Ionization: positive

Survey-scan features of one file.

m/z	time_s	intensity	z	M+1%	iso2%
482.232	397	7.2e3	-	-	-
486.295	397	4.2e4	1	23	-
459.218	397	3.8e4	1	19	-
251.636	397	3.5e4	2	26	-
464.531	397	3.0e4	1	5	-
502.261	397	2.5e4	1	22	-
581.362	397	9.9e3	-	-	-
292.296	397	7.4e3	-	-	-
443.246	397	5.8e3	-	-	-
270.605	397	5.7e3	-	-	-
292.300	397	7.5e3	-	-	-
273.663	397	6.8e3	2	31	-
406.264	397	6.4e3	-	-	-
508.375	398	2.9e4	1	27	-
368.351	398	1.2e4	-	-	-
570.352	398	9.8e3	1	30	-
780.521	398	7.0e3	-	-	-
369.353	398	6.5e3	-	-	-
548.369	398	7.6e4	1	26	5
293.664	398	1.6e4	2	31	-
450.293	398	8.3e3	1	19	-
468.308	399	3.2e4	1	20	3
736.478	400	8.7e3	1	42	-
125.087	400	6.6e3	-	-	-
255.945	400	7.2e3	-	-	-
510.355	400	5.2e4	1	21	3
274.656	400	9.6e3	-	-	-
692.451	401	7.5e3	1	38	-
239.966	401	6.4e3	1	27	-
371.274	402	4.0e4	1	22	3
305.268	402	3.7e4	1	17	3
350.325	402	3.6e4	1	19	3
349.294	402	2.0e4	-	-	-
343.222	402	7.8e3	-	-	-
692.460	402	7.4e3	1	38	-
722.503	402	6.6e3	1	41	-
125.083	402	6.4e3	-	-	-
151.096	402	9.5e3	-	-	-
394.350	402	8.4e3	1	28	-
389.219	402	5.2e3	1	22	-
228.233	403	9.6e3	-	-	-
678.474	403	8.4e3	1	35	-
452.311	404	2.6e4	1	23	-
648.432	404	6.6e3	1	39	-
634.450	404	1.1e4	-	-	-
255.942	405	7.3e3	-	-	-
590.424	406	1.2e4	1	34	-
604.409	406	6.0e3	1	35	-
546.398	407	1.1e4	1	29	-
536.370	407	9.6e3	-	-	-
490.330	408	2.2e4	1	27	7
677.338	408	8.0e3	1	38	-
627.531	408	5.2e3	-	-	-
502.372	408	8.0e3	1	25	-
507.329	408	5.8e3	1	26	-
625.387	409	6.7e3	-	-	-
255.942	409	6.4e3	-	-	-
463.301	409	5.7e3	-	-	-
360.361	409	9.1e3	1	29	-
419.275	410	6.3e3	-	-	-
428.584	410	2.8e4	1	8	-
375.248	410	7.4e3	1	20	-
450.354	410	1.2e4	-	-	-
474.295	410	6.5e3	-	-	-
217.104	410	6.4e3	-	-	-
452.312	411	6.9e4	1	20	6
759.567	411	5.8e3	-	-	-
255.945	411	6.3e3	-	-	-
341.303	412	6.1e4	1	21	-
260.641	412	1.3e4	-	-	-
477.225	412	5.2e3	-	-	-
504.304	413	1.6e4	1	25	-
115.963	413	9.7e3	-	-	-
330.244	413	6.5e3	-	-	-
454.389	413	6.4e4	1	25	4
520.271	413	7.7e3	-	-	-
217.104	413	6.0e3	-	-	-
234.040	413	5.2e3	-	-	-
104.107	414	1.8e4	-	-	-
546.350	414	1.7e4	1	28	-
281.662	414	1.6e4	2	35	-
312.362	415	1.2e4	1	24	-
400.377	415	2.1e4	1	25	5
399.770	416	8.7e3	-	-	-
217.104	416	6.7e3	-	-	-
261.130	416	5.6e3	-	-	-
125.084	417	8.0e3	-	-	-
732.543	417	5.7e3	1	40	-
413.269	417	5.7e3	-	-	-
225.911	417	1.1e4	-	-	-
309.202	418	9.9e3	-	-	-
478.328	418	9.8e3	1	27	-
480.402	418	8.6e3	1	32	-
581.364	418	1.0e4	1	32	-
627.531	418	5.9e3	-	-	-
688.517	418	7.5e3	1	42	-
625.386	418	6.4e3	-	-	-
371.264	418	6.4e3	1	38	-
229.139	418	5.4e3	-	-	-
644.491	420	1.1e4	1	31	-
441.187	420	9.7e3	-	-	-
550.386	420	5.3e3	-	-	-
279.092	421	4.9e4	-	-	-
198.938	421	1.3e4	-	-	-
338.341	421	1.1e4	-	-	-
231.906	421	9.7e3	-	-	-
255.942	421	8.0e3	-	-	-
319.192	421	7.1e3	-	-	-
167.987	421	6.2e3	-	-	-
566.275	421	1.7e4	1	29	-
808.577	421	1.6e4	1	42	-
725.552	421	1.4e4	1	43	20
600.467	421	1.3e4	-	-	-
448.290	421	1.3e4	-	-	-
781.550	421	7.1e3	-	-	-
588.255	421	6.6e3	-	-	-
583.264	421	6.3e3	1	25	-
520.274	421	7.1e4	1	19	-
477.228	421	4.4e4	1	19	4
482.723	421	3.8e4	-	-	-
501.300	421	2.9e4	2	50	-
482.834	421	2.7e4	1	42	-
269.643	421	1.8e4	-	-	-
538.242	421	1.7e4	1	26	44
310.310	421	1.6e4	1	23	-
808.582	421	1.4e4	1	45	-
784.577	421	1.2e4	-	-	-
518.254	421	1.0e4	1	24	-
273.166	421	9.1e3	-	-	-
500.247	421	7.2e3	-	-	-
504.535	421	6.3e3	-	-	-
461.264	422	1.7e4	1	24	15
963.635	422	6.1e3	1	52	-
522.322	422	3.9e4	2	49	-
514.331	422	6.2e3	-	-	-
541.289	422	5.5e3	-	-	-
562.328	422	4.4e4	1	26	9
546.593	422	4.3e4	1	5	-
487.280	422	3.7e4	-	-	-
556.442	422	1.5e4	-	-	-
468.439	422	6.2e3	-	-	-
546.775	422	5.8e3	-	-	-
442.387	422	5.8e3	-	-	-
273.674	422	5.7e3	-	-	-
631.327	423	1.9e4	1	26	-
323.640	423	1.1e4	2	34	-
646.276	423	9.5e3	1	59	23
184.074	423	7.8e3	-	-	-
526.028	423	7.1e3	-	-	-
524.788	423	4.6e4	1	20	-
608.323	423	3.6e4	1	29	7
524.902	423	3.0e4	1	42	-
506.359	423	1.9e4	1	29	-
543.345	423	1.8e4	2	57	-
294.186	423	6.2e3	2	42	-
290.665	423	2.1e4	2	29	-
625.310	423	9.9e3	1	59	15
592.346	423	6.3e3	1	37	26
614.334	423	5.4e3	-	-	-
315.651	423	5.2e3	2	38	-
512.414	424	1.7e4	1	25	-
517.373	424	6.2e3	1	29	-
332.627	424	5.3e3	-	-	-
735.416	424	1.4e4	1	43	12
468.389	425	1.5e4	1	23	-
473.345	425	1.1e4	1	21	-
424.360	426	6.4e3	-	-	-
407.338	426	6.3e3	-	-	-
429.318	426	1.4e4	1	25	-
363.312	426	5.5e3	-	-	-
229.142	426	5.4e3	-	-	-
385.292	427	1.2e4	1	24	-
363.307	427	6.5e3	-	-	-
225.914	427	1.0e4	-	-	-
530.319	427	1.0e4	1	24	-
297.239	427	6.8e3	-	-	-
371.269	427	5.5e3	-	-	-
508.341	428	6.1e4	1	24	4
341.266	428	1.1e4	-	-	-
403.282	428	1.6e4	1	23	-
425.266	428	3.8e4	1	25	-
403.286	428	1.7e4	1	22	-
294.670	428	1.1e4	-	-	-
221.120	428	6.2e3	-	-	-
339.288	428	6.0e3	1	25	-
572.368	429	1.5e4	1	25	-
294.675	429	1.0e4	-	-	-
475.278	429	6.2e3	-	-	-
443.252	429	9.2e3	-	-	-
217.107	429	7.8e3	-	-	-
450.307	429	6.4e3	-	-	-
371.263	429	6.0e3	-	-	-
229.142	430	6.4e3	-	-	-
337.104	430	5.5e3	1	17	-
478.330	430	6.0e3	-	-	-
421.270	431	1.7e4	1	23	-
627.539	431	6.3e3	-	-	-
325.203	432	5.9e3	-	-	-
341.178	432	2.8e4	1	18	-
285.221	432	9.5e3	-	-	-
